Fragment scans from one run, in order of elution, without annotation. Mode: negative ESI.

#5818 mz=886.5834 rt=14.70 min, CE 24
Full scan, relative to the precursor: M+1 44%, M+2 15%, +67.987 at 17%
strong (>30%): 127.0003 112.9845
medium (5-30%): 61.9870 92.0736 419.3570 119.0869 538.0773 858.3038 141.0165 247.2562 354.2275

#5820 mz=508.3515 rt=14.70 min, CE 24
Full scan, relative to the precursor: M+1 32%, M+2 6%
strong (>30%): 61.9871 59.0125
medium (5-30%): 92.0752 146.9662 475.1566 266.9346 224.1588 246.0915 73.0895

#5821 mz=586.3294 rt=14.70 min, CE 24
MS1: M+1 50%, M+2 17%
strong (>30%): 61.9870
medium (5-30%): 92.0736 82.8924 121.9219 370.1672 168.1560 148.0645

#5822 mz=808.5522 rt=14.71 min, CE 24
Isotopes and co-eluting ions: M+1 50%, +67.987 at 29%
strong (>30%): 279.2328 61.9869 281.2491 92.0760 255.2340 726.5483
medium (5-30%): 269.2509 282.2539 92.0708 271.8636 558.8325 256.2361 533.1071 77.0737

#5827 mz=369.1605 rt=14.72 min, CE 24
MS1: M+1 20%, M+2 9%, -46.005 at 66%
strong (>30%): 92.0728 61.9870 311.1693 367.3581 243.2739 92.0780 72.0939

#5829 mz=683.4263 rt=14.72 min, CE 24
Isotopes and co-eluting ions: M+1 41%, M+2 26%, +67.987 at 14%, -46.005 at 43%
strong (>30%): 505.3232 506.3249
medium (5-30%): 637.4182 492.8878 590.7086 317.2673 321.8282 54.0578 196.1301 113.1474

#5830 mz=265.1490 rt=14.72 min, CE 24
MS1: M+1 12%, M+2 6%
strong (>30%): 265.1481
medium (5-30%): 92.0717 92.0773 61.9870 112.9847 96.9587 162.8495

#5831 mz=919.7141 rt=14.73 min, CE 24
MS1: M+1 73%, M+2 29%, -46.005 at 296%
strong (>30%): 741.6066 115.9195 158.9750 92.0719 92.0774 742.6042
medium (5-30%): 100.9330 211.2062 127.0002 245.1181 91.1199 312.8603 139.0305 143.1236

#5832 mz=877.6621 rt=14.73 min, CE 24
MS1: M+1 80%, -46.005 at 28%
strong (>30%): 61.9871 92.0741
medium (5-30%): 116.9276 699.5691 281.2500 741.6129 279.2336 799.6771 538.0182 158.9747 663.1492 181.7975 100.0187

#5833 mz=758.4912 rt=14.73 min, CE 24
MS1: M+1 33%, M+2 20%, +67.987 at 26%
strong (>30%): 281.2495 61.9870 627.5201 92.0731 697.3927
medium (5-30%): 163.8684 746.7899 337.3101 287.3458 674.6856 578.4279 72.1062

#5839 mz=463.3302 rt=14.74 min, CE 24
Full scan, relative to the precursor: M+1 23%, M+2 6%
strong (>30%): 59.0125 61.9870
medium (5-30%): 92.0768 92.0716 340.2141 99.9618 69.8947

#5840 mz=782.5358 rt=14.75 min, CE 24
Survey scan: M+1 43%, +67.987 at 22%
strong (>30%): 281.2497 61.9871
medium (5-30%): 92.0730 700.5251 253.2179 282.2543 83.0239 684.0328 228.1623 344.9316 701.5384 308.9821 89.9905 150.9253

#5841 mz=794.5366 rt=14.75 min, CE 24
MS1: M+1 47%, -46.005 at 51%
strong (>30%): 279.2338 281.2491 255.2330 61.9870
medium (5-30%): 726.5433 269.2503 283.2642 331.2662 280.2386 241.2163 158.9739 383.0060 244.7304 59.0125

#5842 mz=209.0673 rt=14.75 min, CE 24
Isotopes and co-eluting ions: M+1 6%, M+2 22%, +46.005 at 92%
strong (>30%): 209.0661 119.9618 164.8957 76.9687 127.0003 191.0573 207.0132
medium (5-30%): 107.9250 59.0126 90.9223 92.0762 117.9462 89.9246 160.9376

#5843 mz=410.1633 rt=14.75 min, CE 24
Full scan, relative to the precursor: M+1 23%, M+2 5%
strong (>30%): 325.1847 326.1877
medium (5-30%): 61.9871 410.1631 61.9723 388.3821

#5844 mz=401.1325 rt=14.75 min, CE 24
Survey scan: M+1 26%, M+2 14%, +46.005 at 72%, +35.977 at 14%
strong (>30%): 269.0345 270.0352
medium (5-30%): 61.9870 59.9154

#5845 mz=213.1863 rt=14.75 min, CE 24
strong (>30%): 213.1866 61.9870
medium (5-30%): 59.0125 168.9888 180.0323 197.9929 124.9578 180.8578 169.1617

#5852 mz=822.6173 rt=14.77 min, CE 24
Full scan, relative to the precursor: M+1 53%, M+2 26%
strong (>30%): 61.9871
medium (5-30%): 281.2498
weak (<5%): 628.5250 514.6553 255.2348 761.6092 283.2549 417.6502 455.4918 307.3635 113.0917 282.2531 222.0061 67.9483

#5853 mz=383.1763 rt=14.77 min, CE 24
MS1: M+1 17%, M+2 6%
strong (>30%): 59.0125
medium (5-30%): 297.1529 323.1552 325.1837 92.0727 61.9870 271.7604 182.7899 223.9008 232.8277

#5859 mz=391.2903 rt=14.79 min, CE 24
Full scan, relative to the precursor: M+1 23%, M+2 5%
strong (>30%): 59.0125
weak (<5%): 331.2693 92.0737 60.0160 299.8663 197.2003 75.1024

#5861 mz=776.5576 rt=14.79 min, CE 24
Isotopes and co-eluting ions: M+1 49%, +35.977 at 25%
strong (>30%): 329.2494 255.2338 253.2179
medium (5-30%): 330.2535 267.2337 301.2182 464.3133 281.2495 717.5679 702.5461 716.5526 627.5223 285.2582 776.5667

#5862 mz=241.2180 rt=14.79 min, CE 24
strong (>30%): 241.2176 61.9870 59.0126
medium (5-30%): 239.2039 225.1527 97.0158 210.9108 90.9567 166.0056

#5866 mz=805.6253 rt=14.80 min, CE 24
strong (>30%): 281.2494 255.2337
medium (5-30%): 282.2530 744.5598 61.9871 627.5239 745.5618 256.2368 253.2189
weak (<5%): 281.2184 628.5234 480.3087 92.0727 279.2333

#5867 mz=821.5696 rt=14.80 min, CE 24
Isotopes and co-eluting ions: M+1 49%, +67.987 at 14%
strong (>30%): 61.9871
medium (5-30%): 281.2497 282.2520 627.5227 255.2331
weak (<5%): 256.2366 279.2352 628.5233 241.2177 270.2535 760.6091 761.6264 124.9058 277.3095

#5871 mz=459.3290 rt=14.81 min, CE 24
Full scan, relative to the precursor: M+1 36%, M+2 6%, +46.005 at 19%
strong (>30%): 459.3280
medium (5-30%): 51.0374
weak (<5%): 92.0756 61.9870 190.9098 113.1357 389.7946 53.0034 57.9067

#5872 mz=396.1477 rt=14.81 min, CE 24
strong (>30%): 311.1696 61.9869
medium (5-30%): 312.1733 339.2020 396.1447 315.6739 228.1735 187.9128 83.0492 171.0894 89.0111 71.9542

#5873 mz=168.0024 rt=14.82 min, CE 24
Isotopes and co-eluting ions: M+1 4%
strong (>30%): 83.0238 61.9871
medium (5-30%): 59.0125 124.9579
weak (<5%): 90.9219 155.9208 77.9187 80.9953

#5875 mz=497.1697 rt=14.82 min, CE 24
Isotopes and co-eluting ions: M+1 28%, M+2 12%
strong (>30%): 497.1674 92.0762
medium (5-30%): 171.9833 314.2692 53.9609 189.1873

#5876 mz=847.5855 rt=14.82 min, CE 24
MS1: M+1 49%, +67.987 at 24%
strong (>30%): 61.9870 281.2502 92.0742
medium (5-30%): 282.2524 83.0239 283.2626 577.0638 59.0126 124.9894 127.0001

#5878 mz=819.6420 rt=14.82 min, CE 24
strong (>30%): 281.2493
medium (5-30%): 255.2337 282.2528 627.5231 269.2496 744.5566 758.5742 745.5526 256.2372 61.9870 628.5202 253.2175
weak (<5%): 59.0124 759.5908

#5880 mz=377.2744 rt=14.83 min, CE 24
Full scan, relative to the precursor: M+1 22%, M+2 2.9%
strong (>30%): 92.0733 61.9870 143.4877 138.8349 66.8019

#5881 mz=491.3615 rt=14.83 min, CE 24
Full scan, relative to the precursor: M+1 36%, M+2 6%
strong (>30%): 61.9870 325.1841 89.0230 76.0469

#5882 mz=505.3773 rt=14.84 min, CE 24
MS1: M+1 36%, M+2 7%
strong (>30%): 59.0126
medium (5-30%): 459.3315 460.3304
weak (<5%): 445.3529 92.0726 323.7501 401.2208 278.2835 154.0048

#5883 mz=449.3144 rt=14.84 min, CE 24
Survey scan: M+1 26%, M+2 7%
strong (>30%): 92.0738 61.9867 349.7842 84.9331 164.1272 95.0964 447.1385
medium (5-30%): 193.0001 73.0480 55.0557

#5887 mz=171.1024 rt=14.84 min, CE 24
strong (>30%): 171.1020 59.0126 89.0231 92.0760
medium (5-30%): 168.8360 127.1120 61.9869 168.9894 71.0487 88.8833 95.0498 53.8936

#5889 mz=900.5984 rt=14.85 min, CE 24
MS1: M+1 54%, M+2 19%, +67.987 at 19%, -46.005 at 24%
strong (>30%): 127.0004 141.0161 112.9845 559.5484 365.9103
medium (5-30%): 408.0552 315.0360 175.0628 103.9656

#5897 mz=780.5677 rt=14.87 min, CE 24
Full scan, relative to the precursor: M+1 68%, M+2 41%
strong (>30%): 61.9871
medium (5-30%): 255.2340 329.2507 281.2502 713.4554 337.2609 394.4720 83.0238 456.8164 192.2117
weak (<5%): 110.8774 56.8965

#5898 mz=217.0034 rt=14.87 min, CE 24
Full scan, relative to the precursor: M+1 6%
strong (>30%): 59.0125 61.9871 215.0100 174.9916 171.8851 217.0030
medium (5-30%): 215.0514 195.1146 115.9184 154.9464 67.0661

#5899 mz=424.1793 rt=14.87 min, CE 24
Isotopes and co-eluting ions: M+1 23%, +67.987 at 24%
strong (>30%): 339.2000 61.9869 340.2048
medium (5-30%): 325.1862 306.8915 279.1752 54.9552 52.0679

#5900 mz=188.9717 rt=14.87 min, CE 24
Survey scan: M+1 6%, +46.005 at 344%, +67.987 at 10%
strong (>30%): 160.9765 121.0283 59.0124 61.9869
medium (5-30%): 83.0238 188.9717 125.0955 66.8805

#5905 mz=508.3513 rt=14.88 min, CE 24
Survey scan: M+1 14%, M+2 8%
strong (>30%): 61.9870 59.0126
medium (5-30%): 465.8282 196.0237 88.1100 61.0606

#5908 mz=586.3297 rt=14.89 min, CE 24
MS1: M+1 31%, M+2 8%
strong (>30%): 61.9870
medium (5-30%): 92.0716 92.0766 189.1761 288.3039 381.0158 202.7999 243.2537 138.1024 168.0817

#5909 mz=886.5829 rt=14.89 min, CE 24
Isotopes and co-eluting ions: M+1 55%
strong (>30%): 127.0003 112.9845 61.9870
medium (5-30%): 141.0162 597.2403 595.4857 343.2658 293.6877 84.8815 110.0177 87.9744 68.0685

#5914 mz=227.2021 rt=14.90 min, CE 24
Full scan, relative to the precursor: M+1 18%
strong (>30%): 227.2015
medium (5-30%): 59.0125 61.9870 92.0718
weak (<5%): 79.9441 86.0312

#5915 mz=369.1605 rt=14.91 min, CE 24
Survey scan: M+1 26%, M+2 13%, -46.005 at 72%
strong (>30%): 311.1688 92.0731 61.9869 117.1111 199.8389 312.1770 339.3765 76.0684

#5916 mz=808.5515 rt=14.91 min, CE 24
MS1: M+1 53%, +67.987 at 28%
strong (>30%): 61.9871 279.2341 281.2495
medium (5-30%): 726.5446 727.5503 280.2377 629.5256 255.2342 282.2523 269.2501 628.5264 283.2576 416.9098 241.2163

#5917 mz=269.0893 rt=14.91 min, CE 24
strong (>30%): 59.0126
medium (5-30%): 267.2341 92.0729 61.9870 236.0966 236.8725 232.9090 63.9821 67.0507

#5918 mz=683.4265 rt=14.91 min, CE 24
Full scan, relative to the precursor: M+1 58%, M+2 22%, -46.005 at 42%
strong (>30%): 505.3204 92.0730
medium (5-30%): 506.3212 568.0634 326.1510 637.4149 61.9869 158.9730 170.9006

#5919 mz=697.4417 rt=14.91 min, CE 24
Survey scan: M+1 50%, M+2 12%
strong (>30%): 92.0730 279.2344 505.3227 436.8654
medium (5-30%): 114.9235 112.0359 61.9870 60.9463

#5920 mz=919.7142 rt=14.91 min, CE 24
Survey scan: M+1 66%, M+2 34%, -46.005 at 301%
strong (>30%): 741.6044 158.9750 92.0727 115.9196 742.6032 92.0780
medium (5-30%): 568.3130 682.6812 166.0315 83.0238 95.0797 106.9854 71.0533

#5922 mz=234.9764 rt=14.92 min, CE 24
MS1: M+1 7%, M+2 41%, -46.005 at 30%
strong (>30%): 59.0125
medium (5-30%): 207.9520
weak (<5%): 191.9832 234.9769 201.9411 202.9391 233.1546 161.8939 201.0421 119.9398 189.8521 116.9274 84.0931 61.0466

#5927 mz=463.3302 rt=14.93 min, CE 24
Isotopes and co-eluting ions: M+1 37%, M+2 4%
strong (>30%): 59.0125 61.9871
medium (5-30%): 92.0743 390.4752 270.8918

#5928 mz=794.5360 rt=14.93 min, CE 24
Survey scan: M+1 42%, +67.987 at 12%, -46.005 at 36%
strong (>30%): 279.2340 255.2337 281.2494 61.9870
medium (5-30%): 92.0761 280.2384 282.2534 464.3154 726.5439 645.8404 437.2888 433.2054 87.8672 86.0225

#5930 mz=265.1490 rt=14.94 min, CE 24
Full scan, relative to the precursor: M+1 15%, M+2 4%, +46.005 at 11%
strong (>30%): 265.1484
medium (5-30%): 61.9869 92.0721 92.0774 96.9593 180.0323 203.9723 57.0027

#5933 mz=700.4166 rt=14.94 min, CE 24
strong (>30%): 281.2494
medium (5-30%): 253.2177 61.9871 282.2526 436.2855
weak (<5%): 418.2740 254.2213 140.0111 255.2339 464.3183 461.4700 78.9575 150.1944 468.4815

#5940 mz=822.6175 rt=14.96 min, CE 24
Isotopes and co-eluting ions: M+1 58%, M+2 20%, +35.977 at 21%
strong (>30%): 61.9870
medium (5-30%): 281.2495
weak (<5%): 305.2479 628.5286 282.2539 283.2646 90.8660 161.1998 169.7901 240.2382

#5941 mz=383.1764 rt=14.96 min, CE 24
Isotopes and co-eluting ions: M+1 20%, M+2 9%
strong (>30%): 59.0125
medium (5-30%): 297.1539 323.1539 325.1854 61.9870 92.0724 100.0901 117.0032 92.0771

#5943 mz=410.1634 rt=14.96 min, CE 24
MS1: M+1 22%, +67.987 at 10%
strong (>30%): 325.1852
medium (5-30%): 61.9871 92.0734 326.1900 363.2508 106.0042 311.1690 56.0524

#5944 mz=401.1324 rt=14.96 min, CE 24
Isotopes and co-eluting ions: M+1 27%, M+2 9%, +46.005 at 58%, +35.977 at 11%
strong (>30%): 269.0344
medium (5-30%): 61.9870 235.1777 52.1296 103.6815 106.2217 106.4441 245.4924 81.4320 89.8021 57.4537

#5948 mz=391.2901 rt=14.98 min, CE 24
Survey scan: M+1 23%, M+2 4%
strong (>30%): 59.0125
weak (<5%): 92.0772 331.2707 61.9869 60.0157 66.9250 77.0729 247.7740

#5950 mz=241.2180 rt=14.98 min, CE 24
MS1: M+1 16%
strong (>30%): 241.2175 61.9870
medium (5-30%): 59.0125 92.0751 225.1528
weak (<5%): 158.0978 60.0294

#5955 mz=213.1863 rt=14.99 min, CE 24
strong (>30%): 213.1859 61.9871
medium (5-30%): 59.0124 180.0334 168.9891 124.9582 197.9922 180.8581 111.0385 180.8991

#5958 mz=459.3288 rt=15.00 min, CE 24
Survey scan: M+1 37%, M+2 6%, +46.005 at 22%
strong (>30%): 459.3286
medium (5-30%): 92.0732
weak (<5%): 51.0373 384.3825 87.9212 165.9668 230.1510 100.0888 165.0903 119.8626 115.1367

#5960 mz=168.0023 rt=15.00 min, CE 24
strong (>30%): 83.0239 61.9870
medium (5-30%): 59.0124 92.0722 92.0768 149.0089
weak (<5%): 94.8837 125.0968

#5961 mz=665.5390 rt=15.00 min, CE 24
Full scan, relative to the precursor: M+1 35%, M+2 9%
strong (>30%): 92.0752 243.0830 228.8137 62.7773 50.5056

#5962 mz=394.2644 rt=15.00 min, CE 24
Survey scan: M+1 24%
strong (>30%): 59.0125 325.1855 311.1704 61.9870
medium (5-30%): 312.1738 92.0763 157.0608

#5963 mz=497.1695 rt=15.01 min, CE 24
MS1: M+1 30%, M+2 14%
strong (>30%): 497.1690
medium (5-30%): 171.9832 337.9420 299.0760 167.0038 74.0070

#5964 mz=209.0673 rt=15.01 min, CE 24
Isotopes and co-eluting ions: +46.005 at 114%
strong (>30%): 209.0668 92.0755 191.0564 76.9689 119.9615 127.0004 59.0124
medium (5-30%): 206.9444 207.0117 117.9453 61.9870 128.0344 89.0270

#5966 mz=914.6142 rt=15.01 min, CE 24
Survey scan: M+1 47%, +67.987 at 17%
strong (>30%): 127.0005
medium (5-30%): 146.9652 83.0239 281.2488 112.9852 860.3113 241.8679 574.9190 223.2362

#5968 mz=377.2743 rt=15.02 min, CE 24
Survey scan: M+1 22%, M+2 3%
strong (>30%): 167.1697 279.8368 141.8693 92.0772 56.0635

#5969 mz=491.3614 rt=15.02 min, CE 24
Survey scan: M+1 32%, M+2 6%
strong (>30%): 325.1890 56.9426 315.7914 92.0728 311.1688 378.4337 354.8162 127.9505

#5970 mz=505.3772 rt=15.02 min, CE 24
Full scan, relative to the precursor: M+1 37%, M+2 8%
strong (>30%): 59.0125
medium (5-30%): 459.3272 445.3555
weak (<5%): 460.3355 61.9869 87.8995

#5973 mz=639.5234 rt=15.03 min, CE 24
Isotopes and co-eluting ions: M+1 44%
strong (>30%): 505.3220 92.0717 92.0766 61.9870 240.9059 136.1413 82.0310 283.2230 292.8165 197.9481 71.0670 58.9772 52.0676 57.0748

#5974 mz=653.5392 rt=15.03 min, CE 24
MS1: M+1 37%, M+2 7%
strong (>30%): 59.0126
medium (5-30%): 169.0360 355.8716 203.0436 128.8271

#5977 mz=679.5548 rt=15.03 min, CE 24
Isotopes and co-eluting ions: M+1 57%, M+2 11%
strong (>30%): 59.0126 83.0236
medium (5-30%): 486.2759 639.1239 412.9296 462.8421 250.1839 60.9991 57.9070

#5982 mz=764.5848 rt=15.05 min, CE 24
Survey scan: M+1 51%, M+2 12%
strong (>30%): 255.2335
medium (5-30%): 256.2374 61.9869 705.5605 627.5249 704.5507 253.2182 241.2192 628.5295 466.3308 281.2472 227.2032 111.9425
weak (<5%): 88.0305

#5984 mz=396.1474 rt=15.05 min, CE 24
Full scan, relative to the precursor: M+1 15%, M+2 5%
strong (>30%): 311.1698
medium (5-30%): 61.9869 312.1729 92.0765 339.1994 326.1890 150.1125 55.0500 59.0126

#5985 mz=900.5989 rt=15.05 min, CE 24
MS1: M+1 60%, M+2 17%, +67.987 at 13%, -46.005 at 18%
strong (>30%): 112.9846 127.0003 92.0730
medium (5-30%): 141.0160 351.2038 161.8579 143.9557

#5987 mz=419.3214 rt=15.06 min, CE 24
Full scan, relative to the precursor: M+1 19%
strong (>30%): 92.0725 59.0125 394.1046 332.3835 360.7723 209.9756

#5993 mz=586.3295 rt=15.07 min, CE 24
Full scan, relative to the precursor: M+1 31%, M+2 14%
strong (>30%): 61.9871
medium (5-30%): 92.0740 225.9020 95.1252 323.0872 68.9519 154.9267 63.8981

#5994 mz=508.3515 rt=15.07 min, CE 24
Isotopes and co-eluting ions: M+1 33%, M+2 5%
strong (>30%): 61.9870 59.0125
medium (5-30%): 280.1823 90.9305 315.9178 342.7889 83.0740 58.8897

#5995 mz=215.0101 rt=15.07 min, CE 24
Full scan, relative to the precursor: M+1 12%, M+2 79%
strong (>30%): 215.0101 61.9870 213.1860
medium (5-30%): 59.0124 213.1490 92.0757 168.9893 154.9466 175.8917 65.0769 107.9909 61.9180

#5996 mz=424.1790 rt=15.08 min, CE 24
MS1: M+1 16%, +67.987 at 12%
strong (>30%): 339.1998 92.0768 340.2037 61.9871
medium (5-30%): 92.0716 81.8928

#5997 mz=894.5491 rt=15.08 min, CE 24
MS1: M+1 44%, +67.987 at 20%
strong (>30%): 281.2483 744.5571 92.0762
medium (5-30%): 283.2644 556.1467 204.9173 216.8370 90.9537 111.9513

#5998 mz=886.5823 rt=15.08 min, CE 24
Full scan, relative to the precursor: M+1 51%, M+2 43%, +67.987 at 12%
strong (>30%): 127.0002 141.0159 61.9870 92.0748 112.9845 119.9459
medium (5-30%): 281.2487 852.4026 340.6751 313.1255 116.9275 208.1752

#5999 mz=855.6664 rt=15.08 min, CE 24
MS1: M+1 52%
strong (>30%): 795.6390 305.2491 61.9869 796.6286 281.2502
medium (5-30%): 303.2325 560.0659 381.9396 249.2521

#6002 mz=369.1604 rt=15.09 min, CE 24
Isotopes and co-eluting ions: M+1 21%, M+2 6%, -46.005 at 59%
strong (>30%): 311.1674 61.9870 305.3475 92.9937 245.0806

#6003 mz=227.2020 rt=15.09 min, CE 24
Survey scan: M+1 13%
strong (>30%): 227.2018
medium (5-30%): 59.0124 61.9870 182.9642
weak (<5%): 151.1494 139.9226 165.8594

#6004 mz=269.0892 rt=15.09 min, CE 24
strong (>30%): 59.0126
medium (5-30%): 267.2340 212.8468 209.0671 188.7712

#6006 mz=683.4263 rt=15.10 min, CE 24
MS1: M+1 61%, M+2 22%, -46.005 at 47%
strong (>30%): 505.3236 506.3206
medium (5-30%): 411.1104 621.9587 61.9870 272.0000 151.8158

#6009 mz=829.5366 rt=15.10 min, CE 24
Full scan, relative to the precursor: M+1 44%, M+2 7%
strong (>30%): 281.2494 279.2332
medium (5-30%): 61.9871 283.2661 282.2530 829.5278 770.5732 744.5558 92.0723 756.5928
weak (<5%): 92.0781 284.2675 745.5645 248.7164

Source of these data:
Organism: Homo sapiens
Mass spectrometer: Thermo Q Exactive Orbitrap
Sample: genotype: IFITM3 overexpression; material: cultured cells; strain: THP1; chromatography: Reversed phase; ACQUITY UPLC HSS T3 (150 x 2.1mm,1.8um); group: THP1 Oe-IFITM3
Title: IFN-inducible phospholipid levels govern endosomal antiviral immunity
